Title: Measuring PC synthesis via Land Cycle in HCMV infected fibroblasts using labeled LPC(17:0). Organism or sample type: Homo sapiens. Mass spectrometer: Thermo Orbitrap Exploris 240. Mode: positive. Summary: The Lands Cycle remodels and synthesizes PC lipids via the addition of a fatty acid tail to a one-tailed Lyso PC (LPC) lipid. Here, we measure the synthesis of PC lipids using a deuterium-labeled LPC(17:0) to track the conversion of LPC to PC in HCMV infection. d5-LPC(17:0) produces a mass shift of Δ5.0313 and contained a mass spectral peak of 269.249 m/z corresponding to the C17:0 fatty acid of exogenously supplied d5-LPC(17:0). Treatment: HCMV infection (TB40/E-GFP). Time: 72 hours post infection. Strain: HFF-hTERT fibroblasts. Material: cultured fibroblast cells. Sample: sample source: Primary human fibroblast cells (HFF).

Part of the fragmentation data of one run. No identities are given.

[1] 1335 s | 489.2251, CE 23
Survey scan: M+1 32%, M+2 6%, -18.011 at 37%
- ++++ (above 60% of base peak): 489.2251
- + (below 5%): 71.5385, 74.0998, 108.3599, 135.3490, 156.4267, 156.6139, 433.8986

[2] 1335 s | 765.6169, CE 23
- ++++ (above 60% of base peak): 184.0732
- ++ (5-25%): 125.9883, 155.1921, 218.8553, 227.7864, 396.4175, 503.0965, 765.6182
- + (below 5%): 99.9226, 305.1702, 317.2018, 467.9264

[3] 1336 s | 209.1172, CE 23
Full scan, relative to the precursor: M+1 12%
- ++++ (above 60% of base peak): 135.0804, 209.1171

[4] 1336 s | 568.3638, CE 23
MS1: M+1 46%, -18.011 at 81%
- ++++ (above 60% of base peak): 115.8448, 281.1017, 346.8954, 455.5159, 533.4573

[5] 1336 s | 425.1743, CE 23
- ++++ (above 60% of base peak): 425.1742
- ++ (5-25%): 96.8752, 187.9814

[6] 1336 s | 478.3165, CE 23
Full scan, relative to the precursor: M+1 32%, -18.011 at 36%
- ++++ (above 60% of base peak): 67.0383, 74.9285, 217.1855, 250.1222, 276.0307, 412.1439

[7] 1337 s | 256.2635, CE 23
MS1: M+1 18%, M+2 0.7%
- ++++ (above 60% of base peak): 256.2633
- + (below 5%): 194.0097

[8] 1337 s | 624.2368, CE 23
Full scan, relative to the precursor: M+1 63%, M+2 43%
- ++++ (above 60% of base peak): 108.1148, 147.0591, 357.3503, 395.9376, 465.3674

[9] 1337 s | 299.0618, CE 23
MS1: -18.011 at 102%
- ++++ (above 60% of base peak): 225.1279
- +++ (25-60%): 93.9223, 170.0169, 299.0634

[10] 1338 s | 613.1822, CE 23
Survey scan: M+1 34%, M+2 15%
- ++++ (above 60% of base peak): 356.0698, 357.0659, 358.0685
- +++ (25-60%): 85.9126, 105.1285, 355.0676, 438.7903, 454.8938, 613.1823

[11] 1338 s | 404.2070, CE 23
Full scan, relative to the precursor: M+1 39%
- ++++ (above 60% of base peak): 195.9180, 237.7466, 252.1244, 355.6631, 371.1019, 398.9677, 404.2097

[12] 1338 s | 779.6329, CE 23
- ++++ (above 60% of base peak): 184.0736
- +++ (25-60%): 484.9722
- ++ (5-25%): 87.0349, 113.0074, 139.0159, 208.2390, 290.3411, 297.7882, 485.0345

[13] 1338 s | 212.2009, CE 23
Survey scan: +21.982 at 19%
- ++++ (above 60% of base peak): 212.2009
- ++ (5-25%): 47.7285, 51.4724, 54.2796, 54.8198, 55.6272, 56.8561, 57.4269, 59.9204, 76.1372, 78.2590, 89.5819

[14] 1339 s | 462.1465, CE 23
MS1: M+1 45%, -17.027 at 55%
- ++++ (above 60% of base peak): 90.9309, 138.9934, 142.0727, 180.1683, 344.8731, 401.6816

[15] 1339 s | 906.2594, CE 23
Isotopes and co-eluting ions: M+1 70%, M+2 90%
- ++++ (above 60% of base peak): 355.0705, 429.0891
- +++ (25-60%): 139.8264, 149.9948, 172.0822, 185.8337, 240.9526, 311.1817, 313.3318, 352.2710, 430.7574, 432.0057, 469.8971, 471.1711, 527.3076, 553.0517, 608.6345

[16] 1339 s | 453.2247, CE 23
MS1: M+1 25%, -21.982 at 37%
- ++++ (above 60% of base peak): 453.2251
- ++ (5-25%): 59.0204, 86.9887, 112.0393, 171.2099, 175.1895, 193.2386, 277.1152

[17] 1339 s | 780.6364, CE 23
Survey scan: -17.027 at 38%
- ++++ (above 60% of base peak): 184.0732
- ++ (5-25%): 185.0769, 780.6378
- + (below 5%): 105.1226, 231.8612, 510.2490, 596.5659, 630.0225, 648.1202

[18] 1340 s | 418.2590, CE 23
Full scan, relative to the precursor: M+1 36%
- ++++ (above 60% of base peak): 54.0168, 71.9165, 88.9782, 187.1520, 230.1884

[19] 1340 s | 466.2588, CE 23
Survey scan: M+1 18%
- ++++ (above 60% of base peak): 128.0715, 153.9993, 263.1089, 276.9140, 281.3490, 312.0209

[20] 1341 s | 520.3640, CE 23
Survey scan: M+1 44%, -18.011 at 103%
- ++++ (above 60% of base peak): 56.4225, 69.3049, 117.5487, 196.0667, 200.7119, 217.1550, 356.7966
- +++ (25-60%): 215.5098

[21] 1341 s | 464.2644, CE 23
- ++++ (above 60% of base peak): 53.9394, 92.8756, 181.1973, 185.1248, 230.9253, 236.1692

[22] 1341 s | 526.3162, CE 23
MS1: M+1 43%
- ++++ (above 60% of base peak): 109.4006, 139.4984, 152.5955, 182.8876, 202.3253, 285.5152, 289.9054, 415.1572

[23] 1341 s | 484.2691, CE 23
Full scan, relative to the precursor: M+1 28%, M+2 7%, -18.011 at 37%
- ++++ (above 60% of base peak): 484.2741
- ++ (5-25%): 110.9052, 118.9826, 118.9888, 163.8069, 272.0998, 467.3589

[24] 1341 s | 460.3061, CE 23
- ++++ (above 60% of base peak): 55.0530, 97.0883, 211.1346, 404.4832

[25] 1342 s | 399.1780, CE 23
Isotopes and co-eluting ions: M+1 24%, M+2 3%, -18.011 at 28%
- ++++ (above 60% of base peak): 399.1775
- + (below 5%): 52.9866, 98.9316, 201.8376, 227.9291

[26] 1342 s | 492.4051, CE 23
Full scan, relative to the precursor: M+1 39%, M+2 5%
- ++++ (above 60% of base peak): 64.0124, 71.9220, 104.0203, 283.3477

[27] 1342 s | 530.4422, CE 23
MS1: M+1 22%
- ++++ (above 60% of base peak): 65.7940, 73.2235, 79.6244, 291.3602, 295.4909, 369.3003

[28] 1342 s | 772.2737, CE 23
- ++++ (above 60% of base peak): 184.0732
- ++ (5-25%): 128.9136, 154.9564, 164.9215, 202.0885, 239.0945, 313.0552, 341.4162, 460.9218, 481.9626

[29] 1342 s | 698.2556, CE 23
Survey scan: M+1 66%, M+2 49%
- ++++ (above 60% of base peak): 239.0950, 295.1037, 369.1231
- +++ (25-60%): 226.9122, 229.9315, 265.1066, 272.0920, 538.9445, 617.5782, 625.8882, 644.8638, 694.3443

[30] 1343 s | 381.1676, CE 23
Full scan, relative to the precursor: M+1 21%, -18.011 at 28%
- ++++ (above 60% of base peak): 381.1670
- + (below 5%): 54.8907, 58.9118, 148.8784, 182.0465, 203.8351

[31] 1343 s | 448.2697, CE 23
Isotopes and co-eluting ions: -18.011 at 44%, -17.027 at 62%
- ++++ (above 60% of base peak): 128.1102, 255.1900, 355.8389, 370.3971

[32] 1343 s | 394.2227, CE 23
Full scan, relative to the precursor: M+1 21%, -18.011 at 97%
- ++++ (above 60% of base peak): 55.0123, 66.9766, 131.0121, 262.3083

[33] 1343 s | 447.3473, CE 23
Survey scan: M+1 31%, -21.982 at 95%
- ++++ (above 60% of base peak): 429.1443
- +++ (25-60%): 117.1420, 121.9807, 128.0117, 183.0062, 192.8356, 302.0285, 315.7931, 323.7128, 397.8835

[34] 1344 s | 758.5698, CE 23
- ++++ (above 60% of base peak): 299.0616
- +++ (25-60%): 184.0734, 281.0508, 355.0699, 359.0282, 415.0360, 429.0886, 503.1073
- ++ (5-25%): 149.0447, 167.0557, 221.0844, 225.0431, 239.0945, 282.0514, 300.0628, 341.0187, 356.0708, 360.0299, 416.0380, 430.0887, 504.1068, 758.5734

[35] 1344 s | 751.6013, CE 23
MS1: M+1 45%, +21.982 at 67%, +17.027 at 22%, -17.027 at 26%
- ++++ (above 60% of base peak): 184.0733
- ++ (5-25%): 751.6016
- + (below 5%): 164.0951, 271.1773, 740.8464

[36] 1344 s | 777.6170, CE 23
- ++++ (above 60% of base peak): 184.0730, 592.5370
- ++ (5-25%): 99.1185, 102.9053, 197.9066, 481.1774

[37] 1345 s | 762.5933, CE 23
- ++++ (above 60% of base peak): 184.0730, 577.5200
- +++ (25-60%): 762.5890
- ++ (5-25%): 98.9814, 133.0001, 185.0771, 202.0657, 246.2870, 431.0889, 557.2473, 568.7202

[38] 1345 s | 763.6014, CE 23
- ++++ (above 60% of base peak): 184.0733
- +++ (25-60%): 578.5226
- ++ (5-25%): 222.0357, 278.3430, 367.1577, 524.3262

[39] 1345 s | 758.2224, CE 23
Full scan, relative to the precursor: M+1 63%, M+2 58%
- ++++ (above 60% of base peak): 184.0734, 299.0616, 429.0891
- +++ (25-60%): 355.0701, 359.0281, 415.0365, 503.1071
- ++ (5-25%): 149.0455, 167.0558, 221.0848, 225.0437, 239.0945, 281.0513, 295.1033, 341.0184, 758.2228
- + (below 5%): 233.8155, 233.8592, 369.1202, 370.1163, 583.7431, 666.4803

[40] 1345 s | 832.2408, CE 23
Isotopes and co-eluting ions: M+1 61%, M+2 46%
- ++++ (above 60% of base peak): 355.0698
- +++ (25-60%): 299.0624
- ++ (5-25%): 149.0453, 155.1522, 156.1338, 184.0735, 221.0848, 239.0950, 281.0519, 341.0170, 371.4494, 415.0386, 429.0895, 490.5045, 503.1060, 547.5094, 551.8204, 664.6896

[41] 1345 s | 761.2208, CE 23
- ++++ (above 60% of base peak): 184.0733
- ++ (5-25%): 185.0769
- + (below 5%): 299.0621, 300.0640, 301.0588, 302.0614, 432.0851, 505.1042, 506.1065

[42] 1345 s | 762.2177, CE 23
- ++++ (above 60% of base peak): 184.0733
- ++ (5-25%): 185.0772, 577.5193
- + (below 5%): 222.9191, 284.3074, 284.8093, 292.0752, 299.0622, 301.0625, 431.0900, 559.9417

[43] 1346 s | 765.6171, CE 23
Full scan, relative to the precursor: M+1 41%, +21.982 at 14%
- ++++ (above 60% of base peak): 184.0732
- ++ (5-25%): 765.6162

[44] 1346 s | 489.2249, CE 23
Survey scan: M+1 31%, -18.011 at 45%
- ++++ (above 60% of base peak): 489.2248
- + (below 5%): 84.9506, 99.9646, 313.2408, 367.2975, 487.0905

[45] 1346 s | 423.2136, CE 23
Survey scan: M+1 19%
- ++++ (above 60% of base peak): 423.2141
- ++ (5-25%): 86.0845, 363.7903, 377.6593, 381.8035
- + (below 5%): 134.1696, 142.1187, 154.1788, 225.1311, 348.3911

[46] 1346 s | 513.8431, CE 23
- ++++ (above 60% of base peak): 56.9521, 182.0779, 207.8564, 212.8865, 377.2796, 378.2708

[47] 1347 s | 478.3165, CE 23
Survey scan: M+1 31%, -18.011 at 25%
- ++++ (above 60% of base peak): 50.9208, 126.9934, 166.9629, 216.1138, 288.0564, 288.3139, 453.8680

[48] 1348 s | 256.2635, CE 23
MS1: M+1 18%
- ++++ (above 60% of base peak): 256.2634

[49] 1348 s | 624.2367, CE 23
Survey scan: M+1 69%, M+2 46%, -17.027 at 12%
- ++++ (above 60% of base peak): 126.8648, 186.2087, 239.0964, 261.2866

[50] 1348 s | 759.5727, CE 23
- ++++ (above 60% of base peak): 184.0734, 299.0618
- +++ (25-60%): 239.0956, 281.0511, 300.0623, 355.0694, 356.0704, 429.0889, 430.0907, 503.1060, 504.1062
- ++ (5-25%): 149.0452, 225.0432, 282.0528, 301.0598, 359.0294, 360.0291, 415.0377, 416.0377, 431.0876, 505.1072, 759.5707

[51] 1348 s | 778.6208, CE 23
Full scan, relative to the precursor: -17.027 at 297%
- ++++ (above 60% of base peak): 184.0734
- ++ (5-25%): 139.1382, 164.9206, 231.0264, 778.6215

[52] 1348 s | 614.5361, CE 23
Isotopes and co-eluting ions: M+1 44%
- ++++ (above 60% of base peak): 66.0069, 71.9885, 85.1106, 357.0687, 445.5443, 611.3644

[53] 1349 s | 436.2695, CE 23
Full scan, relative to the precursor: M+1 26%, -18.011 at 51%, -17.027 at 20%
- ++++ (above 60% of base peak): 94.9002, 176.9924, 223.0426, 271.7397, 432.8632

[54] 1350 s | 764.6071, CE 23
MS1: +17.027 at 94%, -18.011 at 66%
- ++++ (above 60% of base peak): 184.0733
- ++ (5-25%): 102.1279, 764.6087
- + (below 5%): 185.0772, 189.0918, 279.8692, 667.7054, 734.4980

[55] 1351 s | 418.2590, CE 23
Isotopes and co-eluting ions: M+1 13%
- ++++ (above 60% of base peak): 50.1181, 50.1287, 68.7030, 69.7941, 76.6229, 78.3896, 101.0211, 103.4690, 106.4716, 107.1181, 135.2706, 219.1701, 247.6319

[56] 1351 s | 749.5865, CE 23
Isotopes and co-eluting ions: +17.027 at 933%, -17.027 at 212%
- ++++ (above 60% of base peak): 184.0734
- ++ (5-25%): 144.8334, 207.0958, 428.2074, 463.9309, 487.8282, 540.5022, 550.0209, 576.9303, 631.5724, 671.8858, 694.7857

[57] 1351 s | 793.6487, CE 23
- ++++ (above 60% of base peak): 184.0733
- ++ (5-25%): 84.9848, 88.9781, 91.0728, 98.1062, 99.0879, 140.1634, 164.9207, 218.9700, 221.1212, 394.8189, 539.2604, 648.8155, 793.6484

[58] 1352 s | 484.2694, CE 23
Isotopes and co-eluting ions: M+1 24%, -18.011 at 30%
- ++++ (above 60% of base peak): 484.2750
- +++ (25-60%): 66.9894, 160.8580, 181.0539, 182.2148, 209.9167, 330.8733

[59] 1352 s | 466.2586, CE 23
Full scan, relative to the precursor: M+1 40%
- ++++ (above 60% of base peak): 74.0133, 136.8233, 163.8821, 183.9374, 396.7756

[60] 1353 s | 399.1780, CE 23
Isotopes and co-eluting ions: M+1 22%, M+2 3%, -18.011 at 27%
- ++++ (above 60% of base peak): 399.1776
- + (below 5%): 57.0348, 73.0848, 116.8500, 134.1175, 230.0934, 251.1565, 254.8481

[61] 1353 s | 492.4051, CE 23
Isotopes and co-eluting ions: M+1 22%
- ++++ (above 60% of base peak): 55.0376, 57.5919, 77.1353, 82.0113, 90.5156, 95.8196, 107.7119, 112.5213, 141.3468, 141.5072, 180.7688, 183.5439, 382.9268

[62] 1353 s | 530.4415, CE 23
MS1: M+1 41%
- ++++ (above 60% of base peak): 111.0813, 147.8260, 150.1870, 152.8469, 166.8633, 191.8609, 198.8217, 240.1254, 339.8917, 359.8486

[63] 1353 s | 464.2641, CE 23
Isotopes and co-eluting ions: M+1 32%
- ++++ (above 60% of base peak): 63.0310, 102.9088, 127.8813, 164.9205, 168.0392, 184.9500, 408.7178, 441.0993, 443.8374
